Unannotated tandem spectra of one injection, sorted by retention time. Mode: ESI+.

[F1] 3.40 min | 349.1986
349.1994, int 100
347.1472, int 14
347.1802, int 5
271.1557, int 2
123.0773, int 2
273.1889, int 2
173.1023, int 2
186.0929, int 2
315.1974, int 2
137.0922, int 2
139.1101, int 2
173.1205, int 2
295.2224, int 2
151.1117, int 2
192.1234, int 2
263.0822, int 2
137.0529, int 1
263.1068, int 1
177.1828, int 1
277.2125, int 1
333.2046, int 1
271.0729, int 1
247.0780, int 1
99.0396, int 1
169.1176, int 1
180.0982, int 1
244.1735, int 1
331.1853, int 1

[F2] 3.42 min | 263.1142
261.1098, int 100
263.1174, int 28

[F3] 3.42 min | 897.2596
897.2519, int 100
133.0841, int 53
89.0576, int 37
177.1129, int 36
483.2766, int 19
480.2961, int 19
866.0007, int 17
243.1559, int 17
895.0375, int 17
87.0419, int 16
365.2465, int 15
375.2201, int 15
895.7491, int 15
199.1192, int 15
289.1767, int 15
141.0849, int 14
193.0861, int 14
451.2559, int 14
774.8267, int 14
339.1759, int 14
567.2567, int 14
752.9993, int 14
626.1219, int 13
661.2647, int 13
315.0960, int 13
673.6898, int 13
718.5731, int 13
845.6520, int 13

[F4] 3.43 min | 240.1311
163.0737, int 100
105.0302, int 25
117.0879, int 12
164.0768, int 7

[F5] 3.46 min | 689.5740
133.0827, int 100
177.1109, int 61
221.1380, int 54
124.0796, int 53
89.0560, int 52
146.0910, int 29
155.0940, int 26
166.0867, int 22
102.0664, int 18
87.0397, int 15
243.1515, int 14
471.1990, int 14
199.1244, int 13
265.1484, int 12
212.1317, int 12
190.1204, int 12
210.1174, int 11
686.8881, int 11
164.1012, int 11
175.0974, int 11
377.1933, int 10
265.1665, int 10
80.0503, int 10
168.1053, int 10
349.1894, int 10
232.1302, int 9
188.0989, int 9
287.1407, int 8

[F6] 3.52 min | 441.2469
285.0202, int 100
423.1283, int 50
287.0157, int 33
139.1093, int 32
268.1172, int 29
441.2495, int 25
156.0094, int 16
424.1321, int 14
425.1169, int 13
439.1907, int 12
439.2258, int 10
269.1266, int 8
270.1169, int 8
224.0945, int 7
233.0771, int 5
286.0235, int 5
426.1320, int 5
423.2362, int 4
385.2386, int 4
253.1469, int 4
288.0263, int 4

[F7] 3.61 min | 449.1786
449.1791, int 100
133.0617, int 28
429.2461, int 21
447.2477, int 17
447.2772, int 14
241.1423, int 14
227.1282, int 10
245.1406, int 8
333.0930, int 8
259.1591, int 8
411.2347, int 6
233.0833, int 5
203.1300, int 5
334.0986, int 5
430.2498, int 4
349.1933, int 4
139.1101, int 4
249.1382, int 3
389.1828, int 3
285.0688, int 3
431.2374, int 3
193.1172, int 3
205.1243, int 3
242.1464, int 3
431.3096, int 3
261.1062, int 3
297.1331, int 3
380.1991, int 3

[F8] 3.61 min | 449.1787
449.1786, int 100
429.2496, int 11
241.1414, int 6
447.2764, int 6
133.0620, int 6
447.2315, int 5
333.0963, int 4
411.2391, int 4
259.1581, int 4
227.1257, int 4
430.2515, int 4
245.1406, int 4
446.2265, int 3
351.2171, int 2
279.1299, int 2
429.1866, int 2
193.1185, int 2
171.0978, int 1
191.1043, int 1
139.1071, int 1
260.1503, int 1
334.1050, int 1
121.0990, int 1
249.1524, int 1
433.2717, int 1
123.0396, int 1
233.0830, int 1
247.1285, int 1

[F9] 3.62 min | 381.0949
381.0957, int 100
233.0770, int 20
379.2381, int 9
379.2071, int 9
193.1102, int 6
379.1728, int 6
209.0350, int 5
221.1158, int 4
234.0797, int 4
289.1910, int 4
363.2088, int 4
137.0962, int 4
179.1024, int 4
153.0781, int 4
189.0878, int 4
303.1648, int 4
347.2320, int 4
149.0113, int 4
191.1277, int 4
359.1525, int 4
251.1321, int 4
199.1492, int 3
305.1847, int 3
130.0707, int 3
149.1338, int 3
361.2951, int 3
133.0995, int 3
217.1613, int 3

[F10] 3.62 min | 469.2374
469.2408, int 100
467.2555, int 35
261.1095, int 28
466.2628, int 22
175.0901, int 16
349.1194, int 12
135.1124, int 12
452.3506, int 11
455.2784, int 11
133.0673, int 10
353.2017, int 10
149.1290, int 9
428.2589, int 9
454.2577, int 8
189.1247, int 7
332.2277, int 7
249.1463, int 7
420.8977, int 7
227.1272, int 7
83.0439, int 7
193.0838, int 7
380.0779, int 7
122.0304, int 6
157.1084, int 6
159.0251, int 6
244.1564, int 6
369.2007, int 6
387.2033, int 6

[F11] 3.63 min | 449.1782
449.1783, int 100
447.2397, int 9
447.2702, int 7
333.0934, int 5
429.2472, int 4
133.0630, int 3
447.2005, int 2
351.2151, int 2
233.1107, int 2
227.1299, int 2
245.1382, int 2
430.2543, int 2
241.1398, int 2
333.1976, int 2
431.2619, int 1
307.1655, int 1
189.1088, int 1
446.2665, int 1
401.2158, int 1
233.0803, int 1
313.1561, int 1
255.0917, int 1
263.1077, int 1
411.2444, int 1
167.1060, int 1
389.1883, int 1
163.0726, int 1
139.1081, int 1

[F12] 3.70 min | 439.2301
439.2284, int 100
437.2754, int 13
437.2421, int 12
437.1640, int 12
436.2785, int 10
294.1317, int 8
230.1493, int 7
119.0827, int 7
377.2373, int 7
312.1201, int 6
311.2032, int 6
195.1421, int 5
192.1381, int 4
235.1666, int 4
423.1249, int 4
437.2068, int 4
222.0842, int 4
268.1324, int 4
421.1145, int 4
219.0717, int 4
139.1153, int 4
179.0576, int 4
214.1791, int 4
250.0745, int 4
376.2431, int 4
230.9238, int 4
291.1242, int 4
159.1235, int 4

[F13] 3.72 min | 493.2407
493.2419, int 100
491.2989, int 15
491.2554, int 8
245.1457, int 3
337.1034, int 3
473.3042, int 3
135.1152, int 3
490.2508, int 3
490.3514, int 2
125.0944, int 2
167.0739, int 2
455.3005, int 2
252.1646, int 2
419.2386, int 2
329.1079, int 2
182.1126, int 2
349.1743, int 2
393.2256, int 2
365.1605, int 2
185.1324, int 2
322.0705, int 2
457.2521, int 2
219.1484, int 2
417.1075, int 2
191.1007, int 2
295.1580, int 2
188.0768, int 2
312.1237, int 2

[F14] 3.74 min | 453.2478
453.2488, int 100
451.2707, int 32
451.2362, int 17
227.1303, int 7
163.1105, int 6
450.2598, int 6
451.1844, int 5
119.0829, int 5
435.3257, int 4
435.2699, int 4
265.1405, int 4
373.3642, int 4
425.7797, int 4
437.2857, int 4
167.0609, int 3
144.1134, int 3
377.1928, int 3
313.2509, int 3
343.1729, int 3
354.2327, int 3
267.1197, int 3
451.3447, int 3
156.1066, int 3
183.0995, int 3
211.1268, int 3
195.1405, int 3
207.1149, int 3
235.1648, int 3

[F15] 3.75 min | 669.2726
669.2716, int 100
337.1034, int 31
353.0997, int 29
609.2480, int 17
549.2323, int 9
667.3334, int 8
610.2523, int 7
338.1107, int 6
550.2306, int 5
274.2719, int 4
337.1964, int 3
666.4674, int 2
169.0963, int 2
666.3618, int 2
309.1487, int 2
337.2320, int 2
288.1661, int 2
611.2552, int 2
490.2203, int 2
612.2709, int 2
665.4462, int 2
331.1453, int 2
355.1130, int 2
335.2094, int 2
338.2026, int 2
351.1842, int 2
666.3009, int 2
667.4745, int 2

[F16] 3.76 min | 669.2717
669.2720, int 100
609.2545, int 27
610.2537, int 10
549.2294, int 9
337.1056, int 8
353.1022, int 8
227.1435, int 8
274.2747, int 8
667.3585, int 7
489.2090, int 6
209.1313, int 5
171.1354, int 5
245.1539, int 4
666.3594, int 4
369.1666, int 4
169.1011, int 3
213.1120, int 3
355.1949, int 3
550.2424, int 3
338.1118, int 3
365.1265, int 3
265.1953, int 3
149.1038, int 3
368.2115, int 3
667.4108, int 3
385.1816, int 3
337.2239, int 3
351.1908, int 3

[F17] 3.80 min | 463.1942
463.1947, int 100
461.2828, int 10
461.2414, int 6
280.2628, int 5
460.3361, int 4
347.1167, int 3
461.3335, int 3
243.0803, int 2
278.9832, int 2
123.0777, int 2
228.1477, int 2
262.1711, int 2
289.1492, int 2
249.1088, int 2
460.2667, int 2
146.0314, int 2
198.1044, int 2
269.1330, int 2
387.1786, int 2
223.0937, int 2
262.2689, int 2
123.0376, int 1
225.2278, int 1
245.1234, int 1
205.0932, int 1
307.1680, int 1
322.6554, int 1
348.1094, int 1

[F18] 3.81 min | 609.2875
609.2856, int 100
607.3123, int 31
365.1362, int 20
606.3804, int 14
337.1170, int 13
489.2079, int 13
549.2222, int 12
435.2110, int 10
157.1019, int 10
435.2741, int 9
606.3095, int 9
550.2344, int 9
422.1841, int 8
436.2026, int 8
607.4142, int 8
365.1952, int 8
189.1064, int 8
133.0780, int 7
295.1886, int 7
267.1561, int 7
539.2900, int 7
321.1674, int 6
367.2083, int 6
551.2334, int 6
355.2316, int 6
428.1277, int 6
596.6064, int 6
351.1750, int 6

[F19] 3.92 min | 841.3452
841.3449, int 100
781.3265, int 13
782.3268, int 7
721.3102, int 4
783.3265, int 3
839.4439, int 3
279.1740, int 3
339.1965, int 2
722.3071, int 2
839.5046, int 2
838.4232, int 2
601.2657, int 2
837.4244, int 2
602.2792, int 1
481.2217, int 1
839.3306, int 1
661.2769, int 1
662.2899, int 1
421.2071, int 1
627.2936, int 1
837.4849, int 1
838.5226, int 1
837.3883, int 1
664.8733, int 1
193.1023, int 1
663.2861, int 1
541.2396, int 1
363.1779, int 1

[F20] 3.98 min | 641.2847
641.2846, int 100
639.3273, int 20
453.1756, int 17
227.1284, int 14
638.3147, int 7
415.1633, int 6
471.1821, int 6
454.1866, int 6
638.4182, int 5
263.0767, int 5
337.1079, int 4
621.3552, int 4
485.7140, int 4
285.1854, int 4
401.2369, int 4
395.1969, int 3
403.2103, int 3
177.0577, int 3
338.1085, int 3
331.1774, int 3
453.2508, int 3
383.2019, int 3
329.1982, int 3
623.3792, int 3
467.2012, int 3
189.1141, int 3
199.1789, int 3
330.1964, int 3

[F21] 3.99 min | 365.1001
365.0998, int 100
363.1911, int 8
180.9887, int 7
211.0929, int 6
237.0527, int 6
199.0033, int 5
255.0621, int 4
193.1196, int 4
241.1365, int 3
191.1248, int 3
322.8744, int 3
149.0261, int 2
163.1127, int 2
305.1392, int 2
243.0950, int 2
306.6917, int 2
345.2434, int 2
85.0569, int 2
177.1046, int 2
179.0819, int 2
181.1204, int 2
321.1490, int 2
195.1210, int 2
205.1564, int 2
303.1534, int 2
125.0893, int 2
292.1943, int 2
97.0226, int 2

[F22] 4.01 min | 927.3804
927.3822, int 100
867.3595, int 13
868.3652, int 7
807.3348, int 5
371.3221, int 3
438.2034, int 2
437.1928, int 2
627.2815, int 1
747.3245, int 1
878.9352, int 1
365.2122, int 1
575.3521, int 1
809.3502, int 1
867.4385, int 1
366.2118, int 1
808.3333, int 1
872.0454, int 1
509.2195, int 1
516.2762, int 1
457.2080, int 1
845.6797, int 1
908.8351, int 1
609.3281, int 1
383.2290, int 1
198.1159, int 1
509.2637, int 1
165.0695, int 1
227.1951, int 1

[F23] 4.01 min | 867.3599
867.3608, int 100
453.1655, int 15
807.3365, int 14
437.1925, int 13
864.5002, int 8
865.5102, int 7
747.3317, int 6
425.2407, int 6
523.2701, int 6
808.3211, int 6
371.3291, int 5
865.4677, int 5
316.2767, int 5
477.2770, int 5
863.4312, int 5
375.2101, int 4
748.3371, int 4
454.1766, int 4
687.3148, int 4
372.3305, int 4
454.2128, int 4
865.0048, int 4
863.4823, int 4
809.3464, int 4
453.2837, int 3
724.5491, int 3
865.4097, int 3
480.7442, int 3

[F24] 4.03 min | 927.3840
927.3813, int 100
867.3605, int 15
868.3682, int 6
807.3408, int 4
747.3329, int 2
808.3467, int 2
427.2592, int 2
687.3049, int 2
507.2488, int 1
869.3676, int 1
365.2133, int 1
305.1846, int 1
567.2475, int 1
627.2885, int 1
333.1723, int 1
426.2344, int 1
437.1942, int 1
511.3413, int 1
809.3506, int 1
219.1134, int 1
701.9551, int 1
868.2878, int 1
175.1145, int 1
199.1127, int 1
447.2086, int 1
371.3382, int 1
439.2188, int 1
511.2908, int 1

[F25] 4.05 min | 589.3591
587.3559, int 100
227.1279, int 97
387.2357, int 87
589.3503, int 81
571.3550, int 70
554.3400, int 70
587.2739, int 61
553.3344, int 55
335.2181, int 50
381.1247, int 44
401.2380, int 44
569.3348, int 42
171.0955, int 40
245.1366, int 40
401.2658, int 39
279.1544, int 36
349.2366, int 35
586.3314, int 34
265.1362, int 33
586.3671, int 32
207.1162, int 32
553.3715, int 32
336.2242, int 30
121.0974, int 30
431.2686, int 30
385.2204, int 29
377.2009, int 29
573.3505, int 29

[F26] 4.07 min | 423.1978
423.2010, int 100
421.2588, int 14
165.1276, int 8
203.1099, int 6
295.2256, int 6
133.1036, int 6
421.2139, int 6
365.8472, int 5
387.2662, int 4
388.3005, int 4
235.1145, int 4
337.2205, int 4
149.0959, int 4
189.1570, int 4
231.1301, int 4
263.1407, int 4
275.1005, int 4
160.1092, int 4
259.0763, int 4
393.3448, int 4
243.0892, int 4
251.1254, int 4
253.0091, int 4
387.2032, int 4
373.9481, int 3
403.2478, int 3
227.1247, int 3
360.2322, int 3

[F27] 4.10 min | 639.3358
639.3350, int 100
335.2209, int 27
637.3676, int 16
123.0399, int 9
321.1071, int 9
636.3344, int 9
637.2859, int 8
323.1479, int 8
325.1598, int 7
337.0995, int 7
636.4498, int 7
306.1754, int 7
339.1851, int 7
636.2929, int 7
293.1707, int 6
397.2107, int 6
405.2459, int 6
549.8502, int 6
309.1656, int 5
341.1953, int 5
399.2191, int 5
478.2855, int 5
506.7080, int 5
451.2283, int 5
581.2570, int 5
385.6649, int 5
396.1721, int 5
231.1151, int 5

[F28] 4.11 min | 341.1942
341.1956, int 100
339.2482, int 12
163.0753, int 10
285.1284, int 9
325.2025, int 8
339.1081, int 7
339.1793, int 5
82.0700, int 4
305.2379, int 3
208.0825, int 3
285.0680, int 3
217.1050, int 3
306.0491, int 3
137.0907, int 3
178.0473, int 2
239.1519, int 2
127.1160, int 2
164.0628, int 2
171.0974, int 2
235.0837, int 2
269.1382, int 2
112.0427, int 2
125.0939, int 2
147.1172, int 2
291.1236, int 2
131.0845, int 2
155.0981, int 2
239.1942, int 2

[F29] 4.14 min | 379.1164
379.1168, int 100
149.0928, int 12
377.2313, int 11
209.1252, int 9
228.1012, int 7
319.2286, int 7
99.0824, int 6
197.0682, int 6
240.0295, int 5
267.0984, int 5
361.2809, int 5
137.0956, int 5
169.0829, int 5
377.3186, int 5
85.0242, int 5
278.1772, int 5
376.3159, int 5
125.0937, int 5
181.1218, int 5
277.1855, int 5
163.1122, int 5
172.9432, int 5
221.2264, int 5
226.2167, int 5
252.0525, int 5
143.0813, int 4
177.9469, int 4
213.1590, int 4

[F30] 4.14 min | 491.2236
491.2258, int 100
489.2785, int 9
249.1864, int 8
97.0974, int 8
488.3072, int 8
375.1342, int 7
153.0937, int 7
177.0994, int 7
489.3586, int 7
221.1095, int 6
489.3156, int 6
489.2473, int 6
209.1200, int 5
471.2921, int 5
143.1223, int 5
476.2981, int 5
281.1835, int 5
270.1479, int 5
193.1585, int 5
133.0967, int 5
151.1058, int 5
459.3548, int 5
149.0453, int 5
321.1636, int 4
149.1288, int 4
181.0942, int 4
203.1296, int 4
93.0661, int 4

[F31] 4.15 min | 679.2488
365.1390, int 100
337.1056, int 72
635.1952, int 41
636.2024, int 33
149.0574, int 27
365.2269, int 22
283.0260, int 17
366.1395, int 16
150.0642, int 15
263.2390, int 13
677.4552, int 13
363.1779, int 12
334.0956, int 10
338.1131, int 10
676.3937, int 9
637.1966, int 8
95.0805, int 8
521.2402, int 8
355.2905, int 8
337.2740, int 8
367.2069, int 8
677.3953, int 7
521.3164, int 6
361.1955, int 6
431.6992, int 6
369.7033, int 5
655.2085, int 5
149.0958, int 5

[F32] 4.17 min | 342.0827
149.0577, int 100
105.0299, int 98
283.0261, int 97
238.9996, int 18
163.0728, int 18
284.0284, int 15
342.0822, int 15
285.0286, int 12
340.1117, int 11
265.0124, int 10
106.0336, int 9
150.0612, int 7
200.9831, int 6
212.9824, int 5
281.0328, int 5

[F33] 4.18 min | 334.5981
149.0577, int 100
150.0613, int 25
105.0305, int 24
197.0117, int 10
215.0201, int 10
285.0635, int 10
179.0014, int 7
267.0554, int 5
151.0628, int 4

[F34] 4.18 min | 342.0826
149.0575, int 100
283.0257, int 90
105.0298, int 86
342.0817, int 19
238.9993, int 18
284.0312, int 16
265.0160, int 13
163.0725, int 13
285.0274, int 11
150.0615, int 8
340.1135, int 7
106.0327, int 6
267.0183, int 4
281.0258, int 4

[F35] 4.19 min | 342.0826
149.0581, int 100
283.0266, int 80
105.0295, int 72
163.0738, int 29
342.0863, int 18
285.0251, int 16
212.9866, int 14
265.0137, int 14
284.0273, int 14
281.0285, int 12
238.9968, int 10
267.0197, int 8
200.9809, int 6
220.9955, int 5
340.1116, int 5
266.0194, int 5
182.9725, int 4

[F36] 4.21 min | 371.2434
371.2428, int 100
125.0929, int 17
189.1105, int 14
149.0553, int 12
171.1019, int 9
369.2616, int 6
127.1133, int 6
105.0330, int 5
268.2628, int 5
245.0739, int 5
288.7310, int 5
369.3875, int 4
97.0968, int 4
269.2535, int 3
201.1351, int 3
153.0898, int 3
227.1255, int 3
307.2386, int 3
319.1129, int 3
327.0558, int 3
320.1041, int 3
356.2470, int 3
159.1163, int 3
284.0225, int 3
354.1834, int 3
138.1335, int 3
193.0882, int 3
213.9698, int 3

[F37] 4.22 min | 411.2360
411.2360, int 100
409.2527, int 20
409.2202, int 13
163.0726, int 9
409.3016, int 9
93.0650, int 7
221.1582, int 7
368.2128, int 6
281.2537, int 6
179.1075, int 6
84.9584, int 6
284.1700, int 6
303.1796, int 6
111.0769, int 6
409.1618, int 6
147.1118, int 5
392.2346, int 5
111.0383, int 5
266.1469, int 5
301.1146, int 5
342.2513, int 5
95.0827, int 4
273.0208, int 4
367.9236, int 4
222.1182, int 4
271.1616, int 4
329.0411, int 4
408.3423, int 4

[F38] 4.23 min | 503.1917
149.0570, int 100
193.0857, int 17
337.1294, int 13
501.3166, int 10
293.1018, int 10
105.0291, int 8
150.0620, int 7

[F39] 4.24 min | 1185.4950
1185.4902, int 100
1125.4813, int 5
1065.4550, int 4
1005.4253, int 2
1126.4749, int 2
1127.4697, int 2
1066.4542, int 2
1006.4474, int 1
1007.4384, int 1
443.2612, int 1
945.4047, int 1
961.7553, int 1
480.2967, int 1
1176.4159, int 1
196.1157, int 1
654.3092, int 1
239.1464, int 1
1183.4418, int 1
326.1926, int 1
877.4844, int 1
1067.4984, int 1
683.3840, int 1
340.2535, int 1
885.4160, int 1
872.4874, int 1
169.0958, int 1
946.3800, int 1
1179.7205, int 1

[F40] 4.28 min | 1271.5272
1271.5269, int 100
1211.5135, int 6
1151.4832, int 5
1212.5181, int 3
1152.4865, int 2
1213.4983, int 2
1092.4603, int 1
971.4236, int 1
1214.4980, int 1
1091.4067, int 1
709.3570, int 1
1091.4618, int 1
1153.5034, int 1
182.1022, int 1
1268.6465, int 1
1031.4526, int 1
973.4288, int 1
1256.6819, int 1
341.1825, int 1
734.3430, int 1
201.1120, int 1
243.1269, int 1
222.1410, int 1
590.3182, int 1
1148.8501, int 1
1267.5813, int 1
649.3355, int 1
651.1619, int 1

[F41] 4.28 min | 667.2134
337.1040, int 100
338.1052, int 20
337.2341, int 13
351.1762, int 11
665.4355, int 10
665.3414, int 10
133.0836, int 9
353.0990, int 8
351.2121, int 8
233.0700, int 8
664.4470, int 7
353.1623, int 7
371.2050, int 7
664.3892, int 6
353.2257, int 6
664.3297, int 6
213.1086, int 5
339.2496, int 5
333.1949, int 5
370.1944, int 4

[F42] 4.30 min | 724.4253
724.4169, int 100
227.1990, int 27
721.4175, int 18
722.4380, int 12
721.9088, int 8
228.2055, int 8
721.4689, int 7
265.1740, int 7
407.1438, int 6
228.1335, int 6
411.2346, int 6
707.4327, int 5
713.4300, int 5
243.1233, int 4
412.2440, int 4
139.1113, int 4
337.1029, int 4
407.2279, int 4
429.2529, int 4
133.0820, int 4
411.1689, int 4
521.3417, int 4
287.1839, int 4
636.3998, int 4
691.4308, int 4
409.2617, int 3
347.1790, int 3
415.2356, int 3

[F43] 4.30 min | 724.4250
724.4214, int 100
227.1994, int 33
721.4125, int 15
721.9236, int 11
722.4053, int 8
337.1069, int 7
221.1365, int 6
133.0894, int 5
227.1286, int 5
722.4485, int 5
188.1052, int 4
408.1505, int 4
705.4389, int 4
177.1091, int 4
155.0975, int 4
407.1430, int 4
706.3812, int 4
722.9004, int 3
419.2387, int 3
409.1652, int 3
411.2307, int 3
417.2889, int 3
431.2314, int 3
411.1848, int 3
713.4157, int 3
713.9278, int 3
151.1000, int 3
385.2254, int 3

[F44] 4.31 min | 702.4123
702.4067, int 100
227.1957, int 25
699.3977, int 25
699.9042, int 12
133.0818, int 9
228.2029, int 9
177.1113, int 8
700.4010, int 6
699.3436, int 5
392.2417, int 5
151.0968, int 4
352.2277, int 4
147.0810, int 4
385.2661, int 4
691.4258, int 4
89.0560, int 3
685.4180, int 3
141.0831, int 3
488.3416, int 3
657.3836, int 3
369.1930, int 3
385.2283, int 3
227.1228, int 3
393.2162, int 3
487.2527, int 3
507.2860, int 3
157.0800, int 3
248.1220, int 3

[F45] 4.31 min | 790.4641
790.4570, int 100
227.1974, int 25
787.9601, int 12
788.4829, int 10
786.4666, int 8
779.9612, int 7
788.4286, int 7
779.4660, int 6
787.4598, int 6
477.2888, int 6
477.2301, int 5
133.0813, int 5
788.9354, int 5
177.1226, int 4
439.2254, int 4
475.3030, int 4
227.1292, int 4
475.2614, int 3
293.2122, int 3
357.1587, int 3
780.4708, int 3
276.2124, int 3
769.4619, int 3
391.1694, int 3
569.3261, int 3
441.2083, int 3
521.2629, int 3
219.1203, int 3

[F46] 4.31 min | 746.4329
746.4322, int 100
227.1987, int 30
743.4257, int 23
227.1262, int 19
743.9442, int 16
744.4257, int 9
133.0819, int 8
707.4318, int 6
743.3441, int 5
736.4442, int 5
433.2171, int 5
555.3158, int 4
735.4365, int 4
89.0565, int 4
387.2227, int 4
555.3474, int 4
562.3610, int 4
743.8942, int 4
479.1953, int 3
703.4157, int 3
569.3326, int 3
327.1929, int 3
404.2151, int 3
435.2290, int 3
437.2560, int 3
419.2431, int 3
449.2856, int 3
539.3140, int 3

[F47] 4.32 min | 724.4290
724.4219, int 100
227.1988, int 26
721.4156, int 17
722.4187, int 13
721.9100, int 13
722.9156, int 7
89.0563, int 6
133.0835, int 6
721.3632, int 6
228.2072, int 6
713.9286, int 6
407.1488, int 5
371.1846, int 4
713.4298, int 4
177.1168, int 4
393.2118, int 4
288.1510, int 3
415.2418, int 3
227.1227, int 3
677.3605, int 3
319.2016, int 3
250.1391, int 3
293.2107, int 3
411.2285, int 3
537.3514, int 3
575.2914, int 3
714.4307, int 3
685.3958, int 3

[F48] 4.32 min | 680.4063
365.1357, int 100
337.1039, int 39
227.2001, int 31
677.3870, int 19
366.1415, int 17
351.1234, int 11
338.1086, int 9
678.3989, int 8
678.4399, int 8
228.2013, int 7
89.0565, int 7
177.1118, int 6
133.1012, int 6
677.8849, int 6
367.1406, int 5
678.8840, int 5
494.3570, int 5
409.6940, int 4
365.2276, int 4
369.2225, int 4

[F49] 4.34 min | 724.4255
724.4201, int 100
227.1981, int 31
721.9185, int 15
409.1271, int 15
721.4073, int 13
722.4341, int 8
401.2012, int 8
227.1239, int 6
228.2021, int 6
133.0824, int 5
371.2223, int 5
415.2507, int 5
293.2149, int 5
351.1182, int 5
177.1084, int 5
722.3856, int 4
537.3289, int 4
713.9301, int 4
453.2411, int 3
519.3191, int 3
698.4124, int 3
467.2276, int 3
439.8648, int 3
487.3315, int 3
337.1051, int 3
89.0567, int 2
165.0998, int 2
395.2686, int 2

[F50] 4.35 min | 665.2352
351.1214, int 100
337.1049, int 70
352.1225, int 23
338.1092, int 16

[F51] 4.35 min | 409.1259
409.1245, int 100
407.1494, int 17
195.1003, int 12
133.1169, int 12
265.1078, int 12
160.1194, int 9
233.1545, int 9
307.1558, int 9
143.0261, int 9
393.2378, int 9
407.2715, int 8
234.0903, int 8
344.3089, int 8
146.1062, int 8
209.1326, int 8
157.1235, int 7
312.0529, int 7
371.2435, int 7
157.0968, int 7
169.0742, int 7
268.1677, int 6
407.2405, int 6
127.1077, int 6
269.1807, int 6
406.6683, int 6
181.0932, int 6
309.1620, int 6
375.2399, int 6

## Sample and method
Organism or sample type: Homo sapiens
MS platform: maXis
This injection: clinical group: healthy; material: skin
Dataset: DrugMetabolism
Repository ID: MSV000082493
